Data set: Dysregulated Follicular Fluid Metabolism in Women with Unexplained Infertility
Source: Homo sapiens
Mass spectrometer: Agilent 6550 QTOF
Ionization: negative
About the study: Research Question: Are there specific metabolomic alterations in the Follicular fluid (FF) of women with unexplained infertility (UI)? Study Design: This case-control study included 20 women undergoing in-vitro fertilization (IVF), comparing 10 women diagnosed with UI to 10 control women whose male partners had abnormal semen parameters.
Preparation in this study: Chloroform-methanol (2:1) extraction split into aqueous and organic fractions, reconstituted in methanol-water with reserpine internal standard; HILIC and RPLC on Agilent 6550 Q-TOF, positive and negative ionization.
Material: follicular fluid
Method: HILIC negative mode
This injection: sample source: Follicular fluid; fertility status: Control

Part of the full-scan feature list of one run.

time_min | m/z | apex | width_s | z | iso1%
5.10 | 902.0273 | 1.3e3 | 49 | - | -
5.10 | 750.0220 | 1.2e3 | 48 | - | -
5.10 | 774.0293 | 1.2e3 | 36 | - | -
5.10 | 806.0308 | 1.2e3 | 111 | - | -
5.10 | 976.0414 | 1.2e3 | 66 | - | -
5.10 | 635.0158 | 1.2e3 | 65 | - | -
5.10 | 676.0228 | 1.2e3 | 53 | - | -
5.10 | 860.0320 | 1.2e3 | 66 | - | -
5.10 | 702.0191 | 1.1e3 | 43 | - | -
5.10 | 732.0176 | 1.0e3 | 46 | - | -
5.10 | 822.5478 | 9.7e2 | 19 | - | -
5.13 | 745.0237 | 1.5e3 | 47 | - | -
5.13 | 948.0393 | 1.5e3 | 69 | - | -
5.13 | 705.0137 | 1.5e3 | 164 | - | -
5.13 | 675.0117 | 1.4e3 | 83 | - | -
5.13 | 627.0156 | 1.4e3 | 42 | - | -
5.13 | 683.0111 | 1.4e3 | 125 | - | -
5.13 | 643.0077 | 1.3e3 | 122 | - | -
5.13 | 790.0278 | 1.3e3 | 90 | - | -
5.13 | 848.0315 | 1.3e3 | 66 | - | -
5.13 | 780.0268 | 1.3e3 | 47 | - | -
5.13 | 671.0146 | 1.3e3 | 250 | - | -
5.13 | 998.0459 | 1.3e3 | 100 | - | -
5.13 | 822.0283 | 1.2e3 | 52 | - | -
5.13 | 772.0282 | 1.2e3 | 95 | - | -
5.13 | 760.0334 | 1.2e3 | 30 | - | -
5.13 | 890.0353 | 1.2e3 | 94 | - | -
5.13 | 291.0958 | 1.2e3 | 19 | - | -
5.13 | 756.0244 | 1.1e3 | 90 | - | -
5.13 | 714.0237 | 1.1e3 | 46 | - | -
5.13 | 858.0406 | 1.1e3 | 13 | - | -
5.13 | 597.0094 | 1.1e3 | 22 | - | -
5.13 | 686.0205 | 1.0e3 | 57 | - | -
5.13 | 700.0259 | 1.0e3 | 47 | - | -
5.19 | 669.0136 | 1.5e3 | 186 | - | -
5.19 | 645.0131 | 1.4e3 | 63 | - | -
5.19 | 844.0337 | 1.4e3 | 44 | - | -
5.19 | 693.0165 | 1.4e3 | 184 | - | -
5.19 | 720.0171 | 1.3e3 | 16 | - | -
5.19 | 619.0138 | 1.3e3 | 70 | - | -
